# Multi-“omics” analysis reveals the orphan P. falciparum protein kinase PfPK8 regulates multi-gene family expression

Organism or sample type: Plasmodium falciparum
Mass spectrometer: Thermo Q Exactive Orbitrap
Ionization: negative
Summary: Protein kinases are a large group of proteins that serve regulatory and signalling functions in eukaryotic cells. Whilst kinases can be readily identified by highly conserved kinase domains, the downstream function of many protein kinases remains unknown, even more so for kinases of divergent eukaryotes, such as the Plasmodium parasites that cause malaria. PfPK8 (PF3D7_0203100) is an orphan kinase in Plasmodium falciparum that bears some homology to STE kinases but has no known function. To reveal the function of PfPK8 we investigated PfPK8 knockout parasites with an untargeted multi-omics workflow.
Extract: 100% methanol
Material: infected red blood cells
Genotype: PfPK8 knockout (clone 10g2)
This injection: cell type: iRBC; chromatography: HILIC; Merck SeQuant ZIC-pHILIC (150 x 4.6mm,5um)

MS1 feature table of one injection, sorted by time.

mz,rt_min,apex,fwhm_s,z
855.724,26.19,2.5e5,7,-
242.947,26.19,2.4e5,4,-
164.964,26.19,2.1e5,12,-
228.969,26.19,2.1e5,8,-
747.791,26.19,2.1e5,4,-
866.717,26.19,2.1e5,15,-
878.209,26.19,1.2e5,7,-
1003.670,26.19,1.0e5,16,-
294.958,26.19,9.2e4,7,-
1098.655,26.21,4.9e5,10,-
601.805,26.21,4.9e5,14,-
185.971,26.21,4.0e5,17,-
128.981,26.21,3.9e5,18,-
716.789,26.21,3.8e5,8,-
754.082,26.21,3.2e5,11,-
674.796,26.21,2.8e5,10,-
168.962,26.21,2.4e5,14,-
186.972,26.21,2.3e5,11,-
736.797,26.21,2.1e5,6,-
122.983,26.21,1.4e5,9,-
789.405,26.23,4.6e5,8,-
696.776,26.23,4.6e5,10,-
431.868,26.23,3.9e5,16,-
124.972,26.23,3.6e5,18,-
643.797,26.23,3.0e5,9,-
91.638,26.23,2.6e5,12,-
864.721,26.23,2.6e5,12,-
610.825,26.23,2.5e5,9,-
122.952,26.23,2.4e5,18,-
100.974,26.23,2.3e5,8,-
663.807,26.23,2.3e5,8,-
811.761,26.23,2.3e5,8,-
648.117,26.23,2.1e5,9,-
860.047,26.23,2.0e5,20,-
833.742,26.23,1.3e5,23,-
202.953,26.23,1.2e5,13,-
683.773,26.23,1.2e5,7,3
294.938,26.24,4.7e5,17,-
652.789,26.24,4.2e5,13,-
166.943,26.24,3.9e5,12,-
970.686,26.24,3.4e5,11,-
144.964,26.24,3.1e5,9,-
560.316,26.24,2.9e5,7,2
749.761,26.24,2.6e5,15,-
666.281,26.24,2.5e5,15,-
420.864,26.24,2.3e5,8,-
739.260,26.24,2.1e5,10,-
707.771,26.26,4.6e5,11,-
334.853,26.26,4.5e5,12,-
250.940,26.26,4.4e5,17,-
613.298,26.26,3.0e5,10,-
468.855,26.26,3.0e5,14,-
633.298,26.26,2.4e5,5,-
919.700,26.26,2.3e5,9,-
115.001,26.26,2.1e5,10,-
738.113,26.26,2.0e5,6,-
291.895,26.26,1.9e5,6,-
886.728,26.26,1.9e5,14,-
485.855,26.26,1.9e5,5,-
103.412,26.26,1.1e5,13,-
727.780,26.26,9.8e4,10,-
655.292,26.26,8.1e4,6,-
100.218,26.26,7.8e4,8,-
296.906,26.27,4.9e5,14,-
732.093,26.27,3.5e5,24,-
568.832,26.27,3.4e5,11,-
760.752,26.27,3.3e5,12,-
537.833,26.27,3.0e5,5,-
495.841,26.27,2.7e5,12,-
163.964,26.27,2.3e5,9,-
145.984,26.27,2.2e5,9,-
142.982,26.27,2.1e5,6,-
258.943,26.27,1.0e5,15,-
269.928,26.27,1.0e5,16,-
100.996,26.31,2.9e5,15,-
315.402,26.31,1.5e5,9,-
124.983,26.31,1.3e5,19,-
324.913,26.31,7.4e4,8,-
180.926,26.31,7.1e4,4,-
100.992,26.32,4.3e5,8,-
112.995,26.32,1.6e5,8,-
825.228,26.32,1.2e5,13,-
838.058,26.34,1.9e5,5,-
136.983,26.34,1.2e5,19,-
966.010,26.34,9.6e4,6,-
111.020,26.36,3.5e5,31,-
878.209,26.36,1.0e5,5,-
825.062,26.36,9.5e4,3,-
772.245,26.36,9.1e4,8,-
154.994,26.36,6.8e4,8,-
156.943,26.37,9.6e4,20,-
724.768,26.37,6.3e4,7,-
895.366,26.39,1.1e5,6,-
767.749,26.39,6.6e4,7,-
1003.672,26.39,4.7e4,6,-
610.823,26.41,8.1e4,4,-
736.799,26.41,6.1e4,3,-
746.752,26.41,5.2e4,9,-
898.208,26.41,4.9e4,6,2
100.997,26.42,5.3e4,6,-
